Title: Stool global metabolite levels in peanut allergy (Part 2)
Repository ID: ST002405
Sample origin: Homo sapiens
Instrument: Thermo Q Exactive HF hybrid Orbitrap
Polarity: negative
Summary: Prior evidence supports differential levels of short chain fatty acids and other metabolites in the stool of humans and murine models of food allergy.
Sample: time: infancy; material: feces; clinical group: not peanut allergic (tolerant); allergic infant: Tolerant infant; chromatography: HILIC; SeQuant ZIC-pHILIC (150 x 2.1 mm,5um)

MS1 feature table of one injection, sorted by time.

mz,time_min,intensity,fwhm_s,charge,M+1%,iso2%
92.021,2.54,7.7e4,25,-,-,-
132.056,2.56,3.6e4,12,-,-,-
103.998,2.58,6.2e4,45,-,-,-
93.018,2.58,3.9e4,26,-,-,-
105.935,2.61,3.4e4,34,-,-,-
80.011,2.65,7.7e4,122,-,-,-
89.038,2.65,3.2e4,19,-,-,-
91.037,2.65,3.2e4,22,-,-,-
102.055,2.67,3.4e4,19,-,-,-
293.132,2.70,6.2e4,15,-,-,-
465.304,2.70,5.9e4,15,1,34,-
301.130,2.72,1.3e5,15,-,-,-
294.122,2.72,6.9e4,18,-,-,-
481.299,2.72,3.6e4,15,-,-,-
174.985,2.72,3.3e4,16,-,-,-
91.005,2.72,3.2e4,12,-,-,-
295.632,2.72,3.0e4,8,-,-,-
105.935,2.72,2.8e4,7,-,-,-
183.010,2.74,7.7e4,6,-,-,-
301.148,2.74,5.2e4,14,2,46,-
123.901,2.74,4.7e4,28,-,-,-
395.151,2.74,4.3e4,10,-,-,-
89.008,2.74,3.3e4,12,-,-,-
288.112,2.74,3.0e4,11,-,-,-
85.998,2.74,2.9e4,46,-,-,-
165.040,2.77,6.4e4,21,-,-,-
294.104,2.77,5.8e4,7,2,49,-
289.632,2.77,4.1e4,13,-,-,-
101.024,2.77,3.5e4,13,-,-,-
183.010,2.81,1.2e5,8,-,-,-
286.125,2.81,5.3e4,14,-,-,-
301.138,2.81,5.2e4,11,-,-,-
259.100,2.81,4.5e4,11,-,-,-
289.120,2.81,4.4e4,18,-,-,-
553.283,2.81,4.3e4,17,-,-,-
314.120,2.81,4.2e4,11,-,-,-
237.124,2.81,3.8e4,102,-,-,-
523.310,2.81,3.6e4,13,-,-,-
300.122,2.81,3.5e4,11,-,-,-
129.055,2.81,3.3e4,8,-,-,-
